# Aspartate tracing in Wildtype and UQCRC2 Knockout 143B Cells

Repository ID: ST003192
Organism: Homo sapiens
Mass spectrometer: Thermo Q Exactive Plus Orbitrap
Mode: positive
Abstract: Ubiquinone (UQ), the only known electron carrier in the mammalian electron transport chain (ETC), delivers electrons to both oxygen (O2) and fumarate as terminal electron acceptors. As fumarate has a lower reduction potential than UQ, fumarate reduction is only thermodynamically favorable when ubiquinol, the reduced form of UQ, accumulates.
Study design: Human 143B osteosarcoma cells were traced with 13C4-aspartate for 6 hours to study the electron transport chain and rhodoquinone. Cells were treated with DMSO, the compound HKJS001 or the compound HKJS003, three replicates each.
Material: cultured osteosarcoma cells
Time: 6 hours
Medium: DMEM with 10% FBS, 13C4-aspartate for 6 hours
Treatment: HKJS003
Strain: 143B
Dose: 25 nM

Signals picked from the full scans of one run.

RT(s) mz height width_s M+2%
620 175.144 6.0e4 19 -
620 537.165 2.9e4 16 -
621 261.037 1.1e5 16 -
621 181.059 3.9e4 41 -
621 398.168 3.4e4 10 -
623 225.015 1.6e5 15 -
623 306.093 8.0e4 15 -
623 333.057 6.5e4 19 -
623 449.076 5.1e4 9 -
623 109.029 4.5e4 13 -
624 207.005 1.2e5 15 -
624 266.115 9.8e4 47 -
624 343.053 9.7e4 15 -
624 287.087 5.0e4 13 -
624 484.276 4.6e4 17 -
624 199.032 4.1e4 10 -
624 399.143 3.8e4 17 -
624 404.202 3.5e4 9 -
626 243.026 1.4e5 18 -
626 176.961 5.2e4 15 -
626 618.323 5.1e4 28 -
626 127.112 4.1e4 109 -
626 158.045 3.7e4 6 -
626 160.097 3.6e4 35 -
627 177.050 5.6e4 15 -
627 298.992 5.0e4 12 -
627 176.143 4.6e4 182 -
627 278.909 4.4e4 54 -
627 204.007 4.2e4 29 -
627 478.959 3.5e4 10 -
628 618.072 7.4e4 44 -
628 136.084 3.6e4 79 -
628 197.117 3.5e4 16 -
628 264.195 2.9e4 9 -
630 404.024 5.6e4 19 -
630 299.085 5.3e4 12 -
630 144.081 3.6e4 13 -
630 227.154 3.2e4 7 -
631 140.070 3.6e4 26 -
631 420.331 3.5e4 25 -
631 198.149 3.3e4 32 -
633 330.072 2.1e5 53 -
633 380.857 5.9e4 32 -
633 205.004 5.6e4 38 -
633 295.226 4.4e4 31 -
633 204.123 3.5e4 15 -
633 125.060 3.3e4 66 -
633 116.962 3.0e4 19 -
633 237.184 3.0e4 12 -
633 123.051 2.8e4 13 -
633 537.165 2.7e4 12 -
634 300.983 6.2e4 20 -
636 259.957 1.3e5 35 -
636 137.060 3.7e4 64 -
636 164.930 3.4e4 36 -
636 176.093 3.3e4 15 -
636 141.051 3.2e4 9 -
636 304.175 3.2e4 25 -
636 316.907 3.1e4 32 -
636 402.321 2.7e4 7 -
637 142.948 1.6e5 51 -
637 263.087 8.2e4 16 -
637 300.891 4.6e4 48 -
637 262.906 4.0e4 12 -
637 148.076 3.3e4 13 -
637 241.216 2.9e4 22 -
639 124.041 7.9e4 19 -
639 281.938 4.3e4 50 -
639 335.278 3.5e4 15 -
639 332.185 3.4e4 9 -
639 92.058 3.0e4 13 -
639 206.190 2.7e4 20 -
640 340.080 8.9e4 16 -
640 227.154 3.6e4 26 -
640 123.060 3.0e4 10 -
640 103.087 2.6e4 12 -
640 283.263 2.6e4 7 -
642 161.980 5.9e4 207 -
642 214.180 3.5e4 136 -
643 617.946 8.3e4 25 -
644 188.176 9.5e4 51 -
644 227.127 3.8e4 87 -
644 135.117 3.6e4 32 -
644 127.123 3.4e4 19 -
644 143.081 3.0e4 12 -
644 358.233 2.6e4 12 -
646 212.080 5.0e4 28 -
646 206.154 4.0e4 73 -
646 264.195 2.8e4 10 -
646 399.250 2.7e4 10 -
647 185.111 1.4e5 10 -
647 262.050 8.3e4 79 -
647 161.110 5.4e4 414 -
647 206.117 3.2e4 23 -
647 239.200 2.5e4 13 -
649 669.078 2.4e5 18 51
649 307.083 2.4e5 18 -
649 484.116 6.2e4 13 -
649 399.144 4.7e4 36 -
649 212.108 3.8e4 44 -
